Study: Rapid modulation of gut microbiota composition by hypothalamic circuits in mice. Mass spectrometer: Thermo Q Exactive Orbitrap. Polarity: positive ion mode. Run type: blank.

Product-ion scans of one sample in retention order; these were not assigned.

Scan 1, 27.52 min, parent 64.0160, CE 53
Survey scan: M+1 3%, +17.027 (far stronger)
52.948 = 35
58.230 = 38
62.040 = 37
64.019 = 100

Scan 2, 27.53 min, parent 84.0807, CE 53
50.901 = 18
84.081 = 100

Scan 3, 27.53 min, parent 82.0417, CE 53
52.980 = 30
55.001 = 52
55.038 = 100
72.898 = 32

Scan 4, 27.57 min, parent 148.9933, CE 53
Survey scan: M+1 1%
68.241 = 80
71.113 = 80
103.116 = 100
103.471 = 75
103.488 = 83
126.905 = 94

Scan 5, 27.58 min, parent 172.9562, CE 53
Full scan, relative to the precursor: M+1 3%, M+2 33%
50.585 = 73
57.818 = 86
105.741 = 85
134.900 = 100
167.686 = 82

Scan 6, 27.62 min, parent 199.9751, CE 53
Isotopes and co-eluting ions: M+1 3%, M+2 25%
64.096 = 56
92.000 = 94
92.005 = 100
101.116 = 57
136.012 = 61

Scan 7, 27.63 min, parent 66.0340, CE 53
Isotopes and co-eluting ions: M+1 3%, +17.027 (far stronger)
55.536 = 3
59.413 = 3
59.426 = 3
66.034 = 100

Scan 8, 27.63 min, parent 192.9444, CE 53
57.532 = 50
57.691 = 55
60.646 = 58
61.386 = 53
86.713 = 60
91.972 = 71
92.004 = 100
106.961 = 68
141.206 = 66

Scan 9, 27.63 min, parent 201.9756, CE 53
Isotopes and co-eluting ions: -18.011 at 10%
57.853 = 73
64.594 = 71
67.268 = 71
78.617 = 61
91.198 = 81
92.004 = 100
100.182 = 73
126.408 = 77
167.230 = 70
172.050 = 81

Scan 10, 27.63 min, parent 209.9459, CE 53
57.077 = 64
67.029 = 69
90.929 = 74
103.134 = 77
121.847 = 75
128.136 = 87
154.875 = 78
202.214 = 100

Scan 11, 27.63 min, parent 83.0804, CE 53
59.001 = 76
73.933 = 100
75.688 = 77

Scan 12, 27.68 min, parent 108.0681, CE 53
54.141 = 84
54.608 = 83
55.033 = 82
82.666 = 93
103.725 = 100

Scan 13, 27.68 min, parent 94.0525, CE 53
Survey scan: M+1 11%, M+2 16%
50.893 = 60
52.019 = 100
54.188 = 46
63.633 = 62

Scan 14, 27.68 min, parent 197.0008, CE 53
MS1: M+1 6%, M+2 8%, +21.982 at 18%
53.036 = 67
88.048 = 88
123.041 = 82
137.853 = 100

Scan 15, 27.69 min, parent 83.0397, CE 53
62.746 = 66
74.096 = 100

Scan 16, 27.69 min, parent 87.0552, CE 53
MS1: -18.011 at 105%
50.926 = 6
58.946 = 6
71.052 = 7
87.055 = 100

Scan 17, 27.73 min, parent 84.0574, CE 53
50.846 = 43
60.658 = 58
67.439 = 53
84.055 = 100

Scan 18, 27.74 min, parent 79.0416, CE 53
50.858 = 4
52.019 = 100
53.896 = 4
58.709 = 4
61.403 = 4
67.079 = 4
69.645 = 4
71.307 = 4
75.114 = 4
79.042 = 7

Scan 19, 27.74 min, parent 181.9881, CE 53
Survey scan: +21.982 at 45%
71.986 = 19
92.005 = 31
109.037 = 25
116.972 = 31
141.114 = 100
144.013 = 24
161.033 = 24

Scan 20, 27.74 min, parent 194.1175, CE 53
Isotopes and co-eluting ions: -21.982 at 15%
102.923 = 28
107.049 = 100
112.075 = 23
135.044 = 71
194.118 = 88

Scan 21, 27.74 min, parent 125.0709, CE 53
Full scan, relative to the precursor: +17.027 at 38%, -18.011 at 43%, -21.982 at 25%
73.946 = 21
92.004 = 34
125.071 = 100

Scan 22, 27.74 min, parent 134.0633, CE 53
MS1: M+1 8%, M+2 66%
51.306 = 33
76.447 = 35
82.445 = 35
92.005 = 36
94.988 = 39
134.063 = 100

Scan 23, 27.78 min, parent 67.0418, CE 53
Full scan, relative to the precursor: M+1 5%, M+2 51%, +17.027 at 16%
54.602 = 100

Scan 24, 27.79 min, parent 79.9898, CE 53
70.261 = 100

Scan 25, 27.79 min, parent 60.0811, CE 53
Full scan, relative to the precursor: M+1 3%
60.045 = 4
60.056 = 1
60.081 = 100

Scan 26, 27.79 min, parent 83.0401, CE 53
60.999 = 100
71.763 = 87

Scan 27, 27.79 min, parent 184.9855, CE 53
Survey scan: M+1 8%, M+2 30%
81.102 = 73
92.002 = 100
103.918 = 63
158.881 = 60
183.041 = 64

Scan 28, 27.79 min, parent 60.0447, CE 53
60.045 = 4
60.056 = 1
60.081 = 100

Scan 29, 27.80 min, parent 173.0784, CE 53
65.398 = 30
173.079 = 100

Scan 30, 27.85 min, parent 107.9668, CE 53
56.992 = 81
67.042 = 100

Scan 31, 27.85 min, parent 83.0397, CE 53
51.814 = 75
58.611 = 81
76.427 = 100

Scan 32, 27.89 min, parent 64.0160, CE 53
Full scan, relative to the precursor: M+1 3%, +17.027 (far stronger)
52.099 = 30
56.393 = 33
64.018 = 100

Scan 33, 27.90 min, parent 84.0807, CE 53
84.045 = 29
84.056 = 46
84.064 = 34
84.081 = 100

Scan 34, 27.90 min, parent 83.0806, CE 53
56.050 = 80
70.066 = 36
74.060 = 37
74.096 = 100
81.116 = 39

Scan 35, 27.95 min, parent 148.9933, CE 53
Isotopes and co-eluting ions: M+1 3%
54.053 = 61
60.063 = 74
63.287 = 65
68.405 = 80
83.155 = 70
101.934 = 85
128.807 = 100

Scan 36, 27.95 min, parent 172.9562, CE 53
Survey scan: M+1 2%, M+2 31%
67.490 = 98
141.874 = 100

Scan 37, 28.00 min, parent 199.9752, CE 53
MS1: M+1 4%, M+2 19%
79.014 = 59
92.001 = 100
93.105 = 64
158.095 = 69
164.168 = 71

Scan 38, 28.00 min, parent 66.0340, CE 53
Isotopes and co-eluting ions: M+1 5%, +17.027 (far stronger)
50.245 = 3
62.572 = 4
66.034 = 100

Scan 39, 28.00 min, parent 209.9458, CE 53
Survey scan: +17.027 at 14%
51.178 = 65
62.858 = 74
63.526 = 79
66.604 = 77
92.441 = 80
96.945 = 75
140.621 = 82
142.623 = 100
146.004 = 90

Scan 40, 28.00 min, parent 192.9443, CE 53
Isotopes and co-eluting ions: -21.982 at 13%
61.054 = 83
73.948 = 82
91.054 = 90
102.046 = 92
179.990 = 100
